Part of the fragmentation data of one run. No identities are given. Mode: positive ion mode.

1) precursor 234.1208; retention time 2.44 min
105.0316 106
109.1018 73
111.0422 336
129.0518 89
155.0683 245
155.1047 63
173.0793 443
199.0938 94
217.1050 999
218.1100 195

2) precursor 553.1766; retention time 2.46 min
105.0369 104
123.0462 78
125.0591 64
149.0540 64
199.0258 64
229.0359 66
239.0852 104
337.1039 999
338.1030 159
365.1252 72

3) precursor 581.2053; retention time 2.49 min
159.0791 72
239.0757 72
257.0497 74
267.1548 297
283.1407 88
326.2028 69
337.0993 107
365.1323 999
366.1356 388
579.3832 72

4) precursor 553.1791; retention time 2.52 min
125.1390 83
235.0808 89
257.1358 77
267.1528 80
337.1019 999
338.1077 226
365.1420 123
435.1440 77
446.1365 80
528.9980 86

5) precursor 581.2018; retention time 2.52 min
256.0721 79
265.1486 82
266.1490 79
267.1517 151
315.0744 79
337.1006 148
338.1015 120
365.1351 999
366.1362 302
428.1097 79

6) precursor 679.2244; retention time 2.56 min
322.1684 39
337.1028 553
338.1042 178
339.1037 52
365.1338 999
365.1934 42
366.1359 228
367.1530 76
434.1782 33
542.3051 33

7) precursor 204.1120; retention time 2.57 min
105.0336 108
125.0953 127
127.1151 87
132.1025 135
133.1030 70
143.1060 181
145.0615 100
158.1151 999
159.1157 160
170.0549 70

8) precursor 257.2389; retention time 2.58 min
97.0994 223
120.9994 223
163.0737 999
177.1638 206
225.1480 223
230.9596 215
237.2191 438
239.1261 363
255.1235 347
255.1504 206

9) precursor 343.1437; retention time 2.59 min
105.0321 421
106.0336 161
127.0361 100
163.0737 999
164.0778 219
181.0478 187
181.0782 94
199.0622 107
261.0273 94
325.0908 127

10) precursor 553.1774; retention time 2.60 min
127.8919 91
189.0921 84
235.9780 81
321.1151 81
327.0869 98
337.1022 999
337.6779 87
338.1082 387
343.1582 81
365.1382 114

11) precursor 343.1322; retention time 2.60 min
105.0321 278
163.0739 999
164.0773 203
181.0482 108
191.0298 44
193.0401 34
199.0566 42
249.0643 53
301.0562 37
325.0923 54

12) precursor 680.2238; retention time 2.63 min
105.0328 56
313.1401 52
337.1024 783
338.1108 238
339.1138 75
365.1346 999
365.1932 50
366.1349 211
502.1448 50
562.2836 58

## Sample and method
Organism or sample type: Homo sapiens
Instrument: maXis
Preparation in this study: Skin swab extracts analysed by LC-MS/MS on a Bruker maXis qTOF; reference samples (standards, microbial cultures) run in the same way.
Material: skin swab
Title: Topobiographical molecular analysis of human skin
